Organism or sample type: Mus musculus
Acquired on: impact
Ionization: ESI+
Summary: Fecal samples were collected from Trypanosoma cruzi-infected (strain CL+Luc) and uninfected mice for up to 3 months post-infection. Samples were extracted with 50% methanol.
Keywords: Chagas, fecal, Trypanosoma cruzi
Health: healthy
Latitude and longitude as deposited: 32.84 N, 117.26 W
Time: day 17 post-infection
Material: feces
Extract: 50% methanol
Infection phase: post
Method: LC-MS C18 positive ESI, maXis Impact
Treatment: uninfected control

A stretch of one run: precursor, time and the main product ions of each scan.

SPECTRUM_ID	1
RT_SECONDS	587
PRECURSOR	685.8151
117.094/89.1,
133.089/61.1,
157.126/36.6,
175.137/68.4,
349.186/68.9,
360.215/39.6,
389.245/59.0,
418.257/67.4,
447.287/100.0,
476.300/58.2,
505.325/89.0,
534.339/40.3,
563.370/68.6,
621.415/61.9,
663.446/69.2,
663.780/70.8,
664.117/57.2,
679.453/37.4,
682.783/76.0,
683.112/53.0,
683.445/72.2,
683.781/36.0
$$$$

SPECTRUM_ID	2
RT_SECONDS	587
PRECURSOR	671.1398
89.064/29.8,
115.079/35.1,
117.095/100.0,
133.089/38.1,
157.126/41.8,
175.136/58.3,
177.115/30.9,
233.178/35.0,
363.201/34.5,
389.253/60.2,
396.242/31.8,
425.268/32.1,
438.287/27.1,
447.295/53.6,
454.285/39.0,
483.308/33.0,
505.337/43.4,
668.106/81.6,
668.437/73.8,
668.769/59.1,
669.106/48.8,
669.449/34.2
$$$$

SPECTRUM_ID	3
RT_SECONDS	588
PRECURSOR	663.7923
87.048/56.4,
99.085/47.0,
108.090/40.1,
115.079/49.4,
117.095/100.0,
133.089/46.0,
137.111/28.7,
157.125/51.6,
175.136/71.7,
233.176/38.0,
363.200/32.9,
377.214/27.6,
389.253/53.1,
421.246/26.8,
435.258/24.7,
447.294/67.7,
479.285/39.1,
505.334/56.6,
537.325/41.9,
563.378/32.9,
621.420/34.9,
653.409/35.4
$$$$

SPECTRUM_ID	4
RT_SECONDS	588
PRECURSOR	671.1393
99.084/50.0,
115.079/55.9,
117.095/100.0,
157.125/49.7,
175.137/95.8,
305.160/54.9,
380.248/54.7,
389.253/77.2,
396.243/54.2,
425.264/53.8,
447.293/93.8,
454.285/70.4,
483.306/59.5,
505.338/75.6,
512.324/59.1,
621.420/60.7,
648.768/46.2,
668.103/74.3,
668.441/86.2,
668.772/81.4,
669.107/52.5,
669.452/53.4
$$$$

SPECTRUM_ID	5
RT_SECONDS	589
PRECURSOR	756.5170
117.095/63.4,
157.125/30.8,
175.136/57.2,
233.177/33.5,
380.248/40.3,
389.253/41.8,
409.272/63.6,
409.770/30.3,
438.290/100.0,
438.790/43.4,
447.296/49.6,
467.310/79.1,
467.812/45.1,
496.333/79.3,
496.835/34.7,
505.333/43.0,
525.353/65.9,
525.855/42.0,
554.375/51.5,
563.376/32.1,
612.410/31.1,
679.460/28.7
$$$$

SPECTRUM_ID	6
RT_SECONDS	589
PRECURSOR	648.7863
87.048/51.9,
89.064/28.0,
108.091/60.0,
115.080/31.0,
117.095/100.0,
133.089/24.4,
137.111/29.8,
157.126/40.2,
166.133/25.2,
175.136/71.6,
177.116/28.2,
233.177/25.7,
377.217/22.8,
389.250/48.6,
391.233/24.1,
435.257/31.0,
447.295/38.5,
493.296/25.0,
505.335/38.2,
563.377/28.0,
609.381/23.4,
621.419/23.8
$$$$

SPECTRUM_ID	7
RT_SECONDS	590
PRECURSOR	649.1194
87.048/46.4,
89.064/28.3,
99.084/42.8,
108.090/28.4,
115.079/42.0,
117.095/100.0,
133.091/36.8,
137.109/31.6,
157.125/42.3,
175.136/80.3,
233.179/45.5,
389.252/53.5,
391.233/24.8,
435.259/30.1,
447.295/64.3,
449.273/23.7,
493.299/26.5,
505.337/47.8,
506.336/23.6,
551.340/29.0,
563.375/39.5,
609.385/25.0
$$$$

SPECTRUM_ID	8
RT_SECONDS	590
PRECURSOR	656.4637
115.079/33.8,
117.095/78.7,
133.090/37.7,
175.136/61.8,
233.178/33.5,
313.202/32.3,
377.216/40.4,
389.253/73.0,
403.252/45.4,
409.272/32.2,
432.270/49.1,
447.295/65.9,
461.293/46.8,
490.315/42.6,
505.337/39.5,
653.429/100.0,
653.676/66.2,
653.764/54.0,
653.926/54.4,
654.096/51.0,
654.178/52.2,
654.430/45.2
$$$$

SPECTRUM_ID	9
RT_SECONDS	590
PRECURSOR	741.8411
87.050/29.6,
99.084/27.3,
108.091/26.0,
115.079/50.5,
117.095/100.0,
133.091/23.1,
157.127/34.1,
175.136/68.5,
177.117/19.8,
233.177/32.9,
410.259/22.8,
477.300/22.4,
549.341/18.0,
663.780/22.3,
678.451/19.2,
687.456/42.9,
687.788/35.7,
692.799/23.3,
693.132/19.1,
727.154/19.9,
739.147/18.7,
739.492/27.6
$$$$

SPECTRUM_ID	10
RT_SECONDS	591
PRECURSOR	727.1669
99.084/55.6,
115.079/58.0,
117.095/100.0,
133.089/62.8,
157.126/63.4,
175.137/58.7,
177.116/78.5,
233.178/53.5,
363.201/36.3,
405.248/33.5,
667.427/34.7,
672.777/54.0,
673.107/53.2,
678.121/49.8,
678.449/37.9,
678.788/51.5,
707.471/47.0,
709.458/39.0,
723.470/33.2,
724.149/40.0,
724.475/58.8,
725.476/53.0
$$$$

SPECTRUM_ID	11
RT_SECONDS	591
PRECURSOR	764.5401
117.095/4.2,
157.126/2.1,
175.136/3.0,
389.253/2.4,
409.267/2.3,
438.287/2.5,
447.296/2.1,
467.312/2.9,
467.812/2.0,
496.330/2.9,
505.337/2.7,
525.355/2.5,
621.420/2.1,
679.460/2.7,
712.143/3.2,
712.477/2.8,
737.502/2.7,
741.498/3.7,
741.827/4.0,
742.163/2.7,
742.496/1.8,
764.529/100.0
$$$$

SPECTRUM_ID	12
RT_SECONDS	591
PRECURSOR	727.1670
87.047/26.5,
99.085/37.3,
115.080/35.8,
117.095/100.0,
133.090/47.8,
157.127/59.0,
175.137/52.2,
177.116/39.3,
388.243/27.6,
410.257/24.3,
419.262/29.2,
425.265/25.5,
439.276/26.0,
447.290/31.6,
651.429/25.2,
672.778/30.2,
673.110/44.7,
678.447/28.9,
712.146/24.0,
723.484/32.3,
724.487/26.2,
725.473/39.9
$$$$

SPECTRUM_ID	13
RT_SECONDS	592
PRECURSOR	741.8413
87.048/1.3,
89.064/0.9,
99.084/1.6,
108.090/1.0,
115.079/1.9,
117.095/2.5,
133.090/1.2,
144.083/0.9,
157.125/1.5,
175.137/2.4,
233.176/1.2,
389.249/1.0,
447.282/1.0,
563.380/0.9,
621.420/0.9,
687.456/1.1,
687.786/1.3,
726.819/1.2,
727.154/1.3,
737.513/0.9,
739.493/0.8,
741.830/100.0
$$$$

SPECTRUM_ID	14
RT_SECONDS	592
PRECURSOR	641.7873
87.049/42.7,
117.095/100.0,
157.127/36.7,
175.137/55.4,
233.177/41.4,
313.202/36.7,
380.247/43.9,
381.239/42.1,
389.254/72.2,
409.270/46.8,
410.263/55.7,
438.292/35.3,
439.281/65.7,
447.295/78.8,
468.303/65.6,
497.322/56.2,
505.335/51.2,
563.382/36.4,
638.755/91.8,
639.090/71.9,
639.427/66.7,
639.759/45.4
$$$$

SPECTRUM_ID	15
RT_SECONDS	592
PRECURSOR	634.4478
87.049/22.6,
99.085/18.3,
108.089/19.9,
117.095/36.6,
137.110/17.5,
157.126/23.4,
175.136/28.9,
186.129/16.6,
233.178/22.1,
389.254/31.8,
391.235/21.2,
447.294/34.2,
449.277/20.5,
463.290/18.2,
505.335/25.4,
563.378/18.4,
621.417/17.1,
631.412/84.6,
631.665/100.0,
631.914/96.9,
632.167/47.9,
632.414/23.0
$$$$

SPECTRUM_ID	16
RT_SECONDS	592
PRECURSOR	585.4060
87.049/49.1,
99.084/39.1,
117.094/43.0,
175.133/31.2,
389.254/100.0,
447.295/55.0,
505.342/69.0,
563.384/45.0,
583.392/33.8,
583.874/39.4
$$$$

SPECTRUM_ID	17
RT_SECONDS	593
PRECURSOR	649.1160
87.050/42.1,
99.085/42.4,
108.090/34.1,
115.079/33.8,
117.095/100.0,
133.089/32.1,
157.127/38.7,
175.136/66.4,
233.177/34.2,
331.210/32.8,
371.242/41.4,
377.216/37.2,
389.252/68.1,
409.269/34.6,
410.261/45.4,
438.285/34.8,
447.294/68.5,
505.333/70.4,
563.380/71.8,
621.416/58.3,
623.400/34.6,
647.452/46.5
$$$$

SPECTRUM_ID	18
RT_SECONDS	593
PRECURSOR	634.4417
87.049/35.7,
99.085/20.3,
115.079/23.7,
117.095/53.9,
157.125/43.7,
175.137/42.4,
233.177/26.3,
313.203/21.7,
333.190/21.7,
389.252/44.1,
391.235/23.8,
447.295/45.8,
449.274/23.0,
463.287/17.9,
505.337/38.3,
563.376/27.9,
621.422/29.0,
631.414/67.8,
631.662/100.0,
631.915/85.7,
632.166/44.1,
632.408/24.6
$$$$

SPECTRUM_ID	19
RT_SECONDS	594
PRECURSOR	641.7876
115.079/43.6,
117.095/93.4,
175.137/72.5,
313.203/39.1,
352.218/38.7,
380.248/47.2,
381.240/46.2,
389.252/100.0,
391.231/49.5,
409.269/64.4,
410.260/69.9,
438.287/50.9,
439.280/69.5,
447.298/98.4,
467.308/42.8,
468.301/55.8,
468.802/38.5,
497.320/58.7,
505.336/87.5,
526.345/45.8,
563.378/41.7,
639.424/46.9
$$$$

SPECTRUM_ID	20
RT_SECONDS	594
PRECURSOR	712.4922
87.049/50.4,
89.065/38.8,
99.084/50.2,
115.080/50.2,
117.095/100.0,
133.090/69.8,
157.125/54.0,
175.138/64.0,
177.117/51.0,
391.232/37.4,
447.289/42.4,
461.292/36.3,
468.300/34.5,
505.333/34.7,
658.099/34.9,
658.434/40.3,
658.770/35.1,
663.779/38.7,
709.464/54.0,
710.481/46.0,
710.737/50.3,
710.974/38.7
$$$$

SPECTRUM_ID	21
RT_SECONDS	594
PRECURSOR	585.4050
81.035/39.5,
117.095/100.0,
157.129/48.7,
175.140/53.3,
184.891/48.7,
233.180/47.2,
273.188/47.7,
371.246/45.6,
389.250/40.5,
431.285/43.6,
447.295/88.2,
491.321/49.7,
496.344/47.7,
505.334/70.3,
563.370/51.3,
564.378/40.5,
583.336/41.0,
583.895/83.1
$$$$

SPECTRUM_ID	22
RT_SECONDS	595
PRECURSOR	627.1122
99.085/47.9,
117.095/100.0,
133.091/37.3,
175.136/67.8,
313.200/39.7,
331.210/38.5,
380.249/43.8,
388.245/51.0,
389.252/83.7,
405.247/61.7,
409.266/50.0,
417.266/77.3,
438.288/40.2,
446.287/89.2,
447.292/95.7,
463.288/41.1,
475.310/55.7,
504.327/43.8,
505.334/65.5,
563.377/41.8,
624.410/47.0,
624.746/46.7
$$$$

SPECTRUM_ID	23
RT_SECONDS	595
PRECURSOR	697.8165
87.048/17.4,
89.063/17.9,
99.084/20.5,
108.090/15.3,
115.079/27.1,
117.094/52.0,
133.089/23.2,
157.126/36.2,
175.135/34.8,
233.177/14.8,
313.201/13.7,
447.289/17.6,
449.272/16.8,
463.290/16.0,
468.303/16.0,
521.331/16.0,
563.374/16.9,
694.133/16.7,
695.465/22.8,
695.725/21.3,
695.968/61.1,
696.220/100.0
$$$$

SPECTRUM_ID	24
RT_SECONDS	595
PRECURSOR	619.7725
87.049/34.3,
99.083/30.5,
108.090/66.3,
115.079/47.7,
117.095/100.0,
137.110/29.8,
157.125/48.0,
166.132/24.9,
175.136/55.3,
233.178/33.3,
331.209/31.1,
371.241/27.3,
389.254/58.2,
405.247/48.9,
447.294/67.2,
448.302/21.1,
463.286/32.7,
505.335/66.7,
521.334/28.6,
540.008/26.8,
563.379/30.8,
616.897/23.6
$$$$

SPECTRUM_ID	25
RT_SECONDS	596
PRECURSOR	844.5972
117.094/25.4,
157.107/14.8,
157.126/14.6,
175.135/23.8,
186.129/20.1,
389.255/19.5,
447.295/26.0,
505.334/30.7,
563.380/28.5,
621.418/34.5,
679.459/31.1,
737.500/28.0,
790.191/53.3,
790.527/54.9,
790.860/36.3,
791.196/27.4,
795.541/15.0,
841.582/55.4,
841.919/85.0,
842.249/100.0,
842.582/75.5,
842.913/57.0
$$$$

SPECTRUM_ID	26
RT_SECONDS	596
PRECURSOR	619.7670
81.036/25.9,
87.049/44.1,
99.085/48.9,
108.090/73.9,
115.079/39.1,
117.095/100.0,
157.125/65.0,
175.137/72.0,
186.126/27.8,
313.203/30.1,
347.206/27.3,
361.222/25.3,
389.250/85.6,
405.249/37.2,
419.262/31.4,
447.295/85.6,
448.296/25.5,
463.288/41.2,
477.301/27.1,
505.335/78.4,
540.007/41.3,
563.378/30.4
$$$$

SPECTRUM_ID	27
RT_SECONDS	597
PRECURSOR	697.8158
87.049/22.9,
89.063/23.8,
99.085/24.5,
108.090/29.8,
115.079/31.4,
117.095/59.5,
133.090/35.3,
157.125/35.0,
175.137/41.7,
233.177/20.7,
349.180/20.5,
389.254/25.8,
447.294/31.2,
504.328/19.2,
505.333/20.7,
523.311/20.8,
563.375/24.9,
621.423/20.8,
679.456/28.4,
695.472/30.1,
695.972/70.7,
696.222/100.0
$$$$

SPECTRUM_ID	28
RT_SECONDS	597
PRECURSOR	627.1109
117.095/60.1,
133.090/43.0,
175.135/55.4,
313.200/56.9,
347.204/41.4,
351.227/36.3,
359.226/39.3,
380.247/47.1,
388.247/61.1,
389.253/71.9,
405.248/49.2,
409.269/46.6,
417.266/58.8,
446.287/77.9,
447.293/100.0,
463.288/40.9,
475.307/51.9,
504.330/36.5,
505.336/60.5,
533.348/34.9,
563.380/36.1,
621.420/37.3
$$$$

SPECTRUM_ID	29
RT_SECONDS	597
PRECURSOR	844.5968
117.095/24.9,
175.137/18.4,
186.127/19.3,
215.148/11.4,
389.254/18.7,
447.295/26.4,
505.337/27.9,
563.380/30.8,
621.420/29.9,
679.462/24.0,
737.501/21.6,
790.190/59.3,
790.529/70.9,
790.862/50.5,
791.199/23.3,
791.534/11.0,
795.541/16.5,
841.583/70.0,
841.920/100.0,
842.250/99.4,
842.586/75.9,
842.917/52.7
$$$$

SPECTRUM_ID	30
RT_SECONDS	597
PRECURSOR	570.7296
115.079/36.5,
117.096/100.0,
137.109/31.0,
175.138/51.0,
284.290/37.9,
311.320/51.4,
312.313/43.8,
313.204/43.8,
331.206/48.6,
389.253/69.0,
447.299/55.5,
467.310/29.7,
505.338/59.0,
563.375/49.6
$$$$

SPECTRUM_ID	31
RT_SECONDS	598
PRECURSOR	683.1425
87.048/86.4,
99.085/77.4,
108.091/72.5,
115.079/88.1,
117.094/100.0,
133.091/66.9,
157.126/72.4,
175.136/76.6,
233.178/39.0,
313.200/41.1,
361.224/42.3,
389.251/41.4,
419.265/50.9,
447.297/69.5,
463.293/36.8,
505.334/39.2,
563.374/41.4,
595.367/42.4,
679.451/82.2,
679.695/72.5,
679.943/38.9,
680.464/46.8
$$$$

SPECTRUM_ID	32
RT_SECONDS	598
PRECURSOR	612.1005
117.095/86.9,
175.136/45.7,
361.223/49.9,
366.234/44.6,
380.248/56.6,
389.252/66.3,
395.254/79.5,
409.268/56.1,
419.263/66.9,
424.275/71.1,
438.290/44.1,
447.294/100.0,
453.298/68.0,
453.798/57.2,
477.305/39.0,
482.315/54.1,
505.336/51.2,
511.338/37.2,
540.362/35.9,
609.403/85.2,
609.652/68.7,
609.903/70.8
$$$$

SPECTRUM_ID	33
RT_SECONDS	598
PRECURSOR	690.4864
89.064/34.7,
115.079/45.2,
117.095/100.0,
133.091/45.1,
157.127/46.5,
175.135/47.9,
177.117/34.3,
313.204/34.4,
389.253/67.5,
396.246/42.3,
425.264/53.2,
447.295/62.0,
454.286/69.0,
505.335/52.1,
512.326/44.8,
621.422/41.1,
634.094/67.2,
634.431/63.6,
634.763/34.9,
687.456/53.8,
687.788/47.9,
688.122/62.0
$$$$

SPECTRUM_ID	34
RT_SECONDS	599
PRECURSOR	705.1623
99.084/38.8,
117.094/59.9,
157.126/45.7,
166.094/32.9,
175.136/44.5,
233.176/35.7,
349.186/48.8,
389.246/66.0,
418.256/52.5,
447.288/100.0,
476.298/40.6,
505.329/80.9,
534.342/53.9,
563.375/50.0,
621.413/51.4,
648.770/32.7,
679.459/44.0,
682.791/96.2,
683.127/90.5,
683.463/80.7,
702.125/54.7,
702.797/52.5
$$$$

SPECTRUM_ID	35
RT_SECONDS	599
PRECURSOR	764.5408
117.095/3.5,
467.310/2.8,
712.145/9.3,
712.478/9.9,
712.811/5.7,
760.843/36.9,
761.177/63.3,
761.511/60.0,
761.847/26.8,
762.181/10.5,
762.511/3.4,
764.530/100.0
$$$$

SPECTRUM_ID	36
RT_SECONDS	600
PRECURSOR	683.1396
87.049/59.9,
99.084/67.2,
108.090/40.7,
115.080/53.0,
117.095/100.0,
133.090/43.1,
157.126/56.1,
175.137/87.4,
233.178/42.8,
389.252/52.8,
409.270/39.7,
433.277/41.2,
447.294/53.4,
479.281/34.8,
490.317/38.7,
505.340/67.0,
563.378/65.2,
621.418/35.2,
679.459/63.3,
679.698/35.1,
680.469/41.6,
681.452/37.0
$$$$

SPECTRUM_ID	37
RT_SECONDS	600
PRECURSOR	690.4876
117.095/100.0,
133.090/50.7,
157.127/46.5,
175.136/85.2,
233.179/48.1,
363.201/65.1,
389.254/78.4,
425.263/62.5,
447.297/88.5,
454.286/53.6,
483.307/59.2,
505.335/48.6,
512.330/83.9,
541.344/55.1,
563.378/48.6,
621.422/47.6,
634.432/45.5,
668.116/67.3,
668.452/73.9,
687.454/62.2,
687.783/60.8,
688.123/49.8
$$$$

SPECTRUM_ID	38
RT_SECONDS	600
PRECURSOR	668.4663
87.047/26.8,
99.084/55.1,
108.090/44.5,
115.080/57.9,
117.096/100.0,
137.110/31.5,
157.127/60.1,
175.135/60.4,
233.178/49.6,
313.201/31.0,
389.253/41.3,
419.264/30.7,
424.278/27.8,
435.261/30.4,
438.288/24.3,
447.296/63.5,
477.302/30.0,
493.299/37.5,
505.337/55.3,
563.379/43.2,
665.438/26.4,
666.209/49.7
$$$$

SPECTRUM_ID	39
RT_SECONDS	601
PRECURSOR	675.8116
117.096/40.6,
133.089/21.0,
157.126/17.3,
175.136/21.6,
233.178/16.9,
377.216/15.6,
389.255/26.6,
403.251/24.9,
409.271/17.0,
432.273/26.8,
447.295/27.3,
461.296/22.9,
467.311/15.5,
490.314/22.7,
505.337/20.3,
519.337/19.3,
672.777/26.8,
673.113/16.8,
673.453/29.6,
673.781/18.4,
673.957/65.4,
674.208/100.0
$$$$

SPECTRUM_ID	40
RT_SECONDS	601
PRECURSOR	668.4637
81.037/24.1,
87.048/38.2,
99.085/46.2,
108.090/49.6,
115.080/41.9,
117.094/100.0,
133.089/27.9,
157.127/35.5,
175.136/46.6,
233.180/34.0,
313.201/30.8,
371.245/25.9,
377.216/23.8,
389.252/41.7,
424.269/24.3,
435.256/27.6,
447.294/48.1,
505.336/40.2,
563.377/31.7,
609.381/23.3,
621.422/29.3,
665.442/23.9
$$$$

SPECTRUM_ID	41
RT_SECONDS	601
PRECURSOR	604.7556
87.049/33.7,
108.090/67.8,
115.079/30.7,
117.095/100.0,
157.108/31.7,
157.123/29.7,
175.136/65.2,
233.179/42.2,
371.243/33.0,
389.251/70.4,
429.282/27.3,
431.285/41.2,
433.279/52.8,
438.295/26.8,
447.297/86.7,
491.320/39.8,
505.337/69.9,
563.377/79.2
$$$$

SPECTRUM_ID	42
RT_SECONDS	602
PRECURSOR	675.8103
117.095/31.6,
133.089/19.0,
175.137/28.5,
377.219/21.4,
380.248/18.9,
389.254/26.3,
403.252/21.7,
409.268/20.7,
432.275/29.1,
435.260/17.1,
438.288/25.1,
447.293/34.3,
461.294/28.0,
490.312/26.4,
505.337/26.0,
519.333/17.6,
621.422/15.8,
673.114/15.8,
673.457/25.4,
673.786/15.8,
673.954/74.9,
674.206/100.0
$$$$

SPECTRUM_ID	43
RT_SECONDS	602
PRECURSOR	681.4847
115.080/7.9,
117.096/17.1,
133.091/7.8,
175.135/16.5,
233.179/8.0,
389.253/16.5,
403.251/8.6,
432.274/8.1,
438.288/10.5,
447.292/21.2,
505.336/12.4,
563.378/13.7,
609.383/8.7,
621.416/13.6,
667.425/8.4,
677.784/55.9,
678.117/100.0,
678.453/71.1,
678.789/25.8,
679.120/10.8,
679.189/10.7,
679.453/27.8
$$$$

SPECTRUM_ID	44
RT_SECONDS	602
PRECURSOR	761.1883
117.095/3.6,
157.126/1.6,
175.136/2.3,
186.128/1.8,
380.249/2.0,
389.251/2.1,
409.270/3.0,
409.774/2.0,
438.291/3.4,
438.794/2.9,
447.295/1.8,
467.312/3.4,
467.813/2.9,
496.332/3.1,
496.834/2.3,
505.333/1.8,
525.354/2.5,
525.857/2.2,
554.371/1.8,
563.372/1.8,
737.499/1.7,
761.177/100.0
$$$$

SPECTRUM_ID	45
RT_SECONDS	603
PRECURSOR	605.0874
87.049/41.1,
115.079/32.9,
117.094/69.1,
157.126/32.0,
175.135/47.0,
313.203/34.8,
375.237/40.9,
389.255/100.0,
433.278/39.2,
447.296/85.2,
491.318/37.1,
505.336/77.4,
549.364/35.5,
563.373/44.9,
603.420/51.3
$$$$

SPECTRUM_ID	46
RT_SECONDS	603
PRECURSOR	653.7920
87.048/39.5,
99.085/43.1,
108.089/54.9,
115.079/29.9,
117.095/72.9,
133.089/21.9,
157.126/52.3,
175.136/51.6,
186.126/18.8,
233.178/41.7,
313.198/26.9,
389.253/41.6,
391.231/28.5,
447.296/56.6,
448.298/20.6,
449.273/25.4,
491.319/19.1,
505.339/38.3,
563.375/33.4,
621.420/46.2,
651.939/34.6,
652.194/100.0
$$$$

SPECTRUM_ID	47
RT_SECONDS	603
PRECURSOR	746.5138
99.085/44.9,
108.090/49.5,
117.095/85.3,
133.090/46.2,
137.110/30.1,
157.126/56.0,
175.136/100.0,
177.114/27.6,
233.178/33.8,
389.253/36.0,
447.295/29.0,
505.331/46.5,
668.449/27.4,
692.124/35.5,
692.458/46.6,
731.492/36.0,
731.824/27.7,
743.250/30.7,
743.496/57.2,
743.749/45.8,
744.000/48.1,
744.254/28.7
$$$$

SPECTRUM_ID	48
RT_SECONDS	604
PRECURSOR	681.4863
115.079/5.6,
117.094/12.3,
175.137/8.5,
389.252/13.8,
409.270/5.8,
432.274/6.2,
438.290/6.1,
447.295/15.6,
461.292/7.2,
505.335/12.0,
519.334/5.3,
563.377/10.4,
621.418/8.3,
667.426/6.5,
677.449/10.3,
677.782/67.5,
678.117/100.0,
678.452/75.3,
678.791/25.4,
679.119/11.7,
679.194/5.9,
679.456/17.6
$$$$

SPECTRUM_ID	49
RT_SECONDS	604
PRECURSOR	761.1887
99.085/53.6,
117.096/81.8,
175.135/69.5,
380.248/72.4,
389.252/60.8,
409.269/96.1,
409.772/64.2,
438.290/100.0,
438.791/55.4,
447.295/74.5,
467.308/88.0,
467.813/58.8,
496.331/96.5,
496.835/51.6,
505.336/46.2,
525.348/58.0,
525.856/59.5,
554.370/60.8,
554.877/52.0,
563.375/46.6,
679.461/58.5,
737.501/74.4
$$$$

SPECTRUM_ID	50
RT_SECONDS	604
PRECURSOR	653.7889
81.035/34.1,
87.049/47.0,
99.085/52.5,
108.090/66.9,
115.080/50.7,
117.095/100.0,
157.125/55.7,
175.136/92.4,
233.178/49.8,
389.252/70.9,
391.230/44.1,
405.247/34.2,
447.295/88.0,
449.272/35.6,
463.291/42.6,
475.305/35.4,
505.335/80.2,
521.328/36.6,
563.379/55.5,
621.420/55.5,
651.942/68.4,
652.190/80.4
$$$$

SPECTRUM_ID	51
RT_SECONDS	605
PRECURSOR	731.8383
87.048/43.9,
89.064/32.2,
99.085/34.6,
115.079/36.1,
117.095/100.0,
133.090/64.9,
157.126/51.6,
175.137/65.9,
439.279/38.0,
446.289/35.0,
447.291/35.5,
497.321/31.4,
637.420/34.6,
677.453/62.8,
677.784/67.3,
678.117/29.0,
681.448/34.7,
683.129/31.2,
683.459/32.1,
695.460/29.7,
712.470/30.3,
729.151/38.7
$$$$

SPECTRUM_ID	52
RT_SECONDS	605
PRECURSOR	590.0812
87.048/42.4,
99.084/23.1,
108.090/86.2,
115.080/28.2,
117.095/69.6,
157.126/46.0,
166.132/24.9,
175.137/63.7,
233.175/32.3,
313.200/21.9,
331.214/29.6,
371.242/28.6,
389.254/46.3,
433.279/27.4,
447.295/60.2,
487.333/21.8,
491.321/22.6,
505.337/52.2,
563.378/46.8,
587.554/100.0,
587.897/22.2,
588.548/50.2
$$$$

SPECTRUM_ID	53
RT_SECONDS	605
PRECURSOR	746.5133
87.049/30.9,
99.084/37.2,
108.090/30.4,
115.079/42.0,
117.095/100.0,
133.090/28.6,
157.127/50.1,
175.135/68.2,
233.177/34.4,
389.254/31.0,
447.288/40.6,
505.336/38.7,
563.373/29.8,
621.416/28.6,
679.464/29.5,
731.486/34.3,
731.825/31.4,
737.503/23.7,
743.496/46.1,
743.751/41.5,
744.002/35.4,
744.247/22.8
$$$$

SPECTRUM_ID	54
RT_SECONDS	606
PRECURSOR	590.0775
87.049/0.7,
108.090/1.0,
117.096/1.2,
157.126/0.7,
175.137/1.2,
313.202/0.7,
331.209/0.6,
371.245/0.8,
389.254/2.0,
447.295/1.9,
505.334/1.7,
563.381/1.1,
587.549/1.4,
588.551/0.6,
590.069/100.0
$$$$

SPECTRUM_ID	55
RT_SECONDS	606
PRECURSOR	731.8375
87.050/0.6,
89.064/0.7,
99.085/1.3,
115.079/1.1,
117.096/1.3,
133.089/0.9,
175.137/1.2,
177.119/0.6,
233.177/0.6,
389.252/0.6,
446.289/0.6,
447.290/0.7,
505.332/0.8,
563.374/0.8,
607.400/0.5,
677.450/0.6,
677.783/0.8,
683.129/0.6,
709.478/0.6,
716.822/0.5,
728.502/0.7,
731.827/100.0
$$$$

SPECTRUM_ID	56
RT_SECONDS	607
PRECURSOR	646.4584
117.095/94.4,
175.137/66.2,
313.200/48.7,
347.208/45.4,
371.241/44.7,
380.249/70.5,
388.247/79.0,
389.253/100.0,
405.248/69.9,
409.271/63.7,
417.267/91.3,
417.771/44.8,
438.288/64.1,
446.291/76.5,
447.293/91.2,
463.291/56.0,
467.313/54.9,
475.308/71.9,
475.811/52.7,
504.331/68.2,
505.337/70.7,
533.350/61.7
$$$$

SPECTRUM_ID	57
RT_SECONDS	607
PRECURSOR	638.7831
87.049/40.2,
99.085/33.6,
108.091/67.8,
115.079/59.0,
117.095/97.9,
137.111/43.1,
157.126/60.4,
166.133/34.6,
175.137/82.9,
233.178/45.1,
389.253/45.3,
405.247/34.2,
447.295/75.7,
463.293/38.9,
505.336/49.6,
563.381/51.2,
621.417/40.9,
635.166/60.6,
635.418/100.0,
635.671/65.3,
636.938/34.1,
637.186/38.3
$$$$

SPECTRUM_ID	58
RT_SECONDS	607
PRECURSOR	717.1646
87.049/66.5,
99.086/69.4,
108.089/57.5,
115.080/43.8,
117.095/96.4,
133.090/54.0,
157.126/48.6,
175.136/100.0,
233.178/51.3,
371.242/45.2,
391.233/50.6,
405.249/44.0,
410.258/42.5,
417.267/60.6,
424.277/58.9,
439.276/46.6,
447.296/49.0,
475.302/43.0,
477.306/46.0,
668.450/72.8,
697.443/42.4,
714.475/70.4
$$$$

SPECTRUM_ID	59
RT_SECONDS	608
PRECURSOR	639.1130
87.050/51.5,
99.084/41.5,
108.090/54.7,
115.079/63.7,
117.095/94.5,
157.126/68.1,
175.137/75.1,
233.178/36.2,
331.212/38.0,
389.254/80.6,
405.250/39.9,
438.288/37.3,
447.296/93.7,
453.293/35.6,
463.291/40.2,
482.313/34.3,
505.337/100.0,
563.378/58.9,
621.422/54.8,
635.669/63.4,
637.188/49.0,
637.433/53.8
$$$$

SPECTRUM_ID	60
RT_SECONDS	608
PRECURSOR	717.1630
87.049/41.6,
89.066/32.2,
99.084/50.4,
108.090/44.3,
115.080/61.1,
117.095/100.0,
133.091/43.0,
157.126/60.6,
175.136/65.0,
233.178/49.0,
361.224/33.0,
405.246/35.6,
446.288/34.4,
447.294/56.1,
490.315/36.3,
505.335/32.4,
663.113/41.7,
695.455/32.3,
697.433/33.2,
702.139/36.0,
714.479/37.2,
715.469/37.3
$$$$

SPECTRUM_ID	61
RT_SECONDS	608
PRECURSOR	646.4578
117.095/75.5,
175.136/43.4,
347.206/45.7,
380.248/54.3,
388.247/47.5,
389.252/87.0,
405.247/64.0,
409.270/75.0,
417.267/74.6,
438.290/64.0,
446.289/78.3,
446.788/39.5,
447.294/100.0,
463.289/47.8,
467.312/42.8,
475.310/72.9,
496.336/42.4,
504.331/48.4,
504.831/40.2,
505.338/86.6,
563.381/48.1,
621.422/41.9
$$$$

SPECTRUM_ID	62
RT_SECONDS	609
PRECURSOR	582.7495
117.096/44.3,
157.109/24.4,
175.135/39.7,
233.181/23.1,
313.203/35.7,
331.213/33.0,
351.229/33.8,
371.242/27.3,
380.250/65.1,
380.749/23.7,
389.253/80.3,
390.257/21.7,
409.270/66.3,
409.772/25.6,
438.292/68.0,
438.792/47.5,
447.295/100.0,
467.312/45.6,
496.334/52.4,
503.319/22.7,
505.339/48.2,
563.378/28.9
$$$$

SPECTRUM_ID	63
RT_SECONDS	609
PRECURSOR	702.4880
81.036/33.3,
87.048/56.3,
89.064/42.7,
99.085/54.8,
115.080/46.1,
117.095/85.9,
133.091/43.3,
157.126/47.1,
175.137/78.4,
233.176/38.3,
389.251/32.3,
419.261/32.5,
447.293/40.5,
505.335/31.2,
563.380/31.2,
621.419/35.1,
699.476/100.0,
699.721/83.2,
699.974/94.2,
700.221/49.6,
700.471/41.1,
700.960/35.8
$$$$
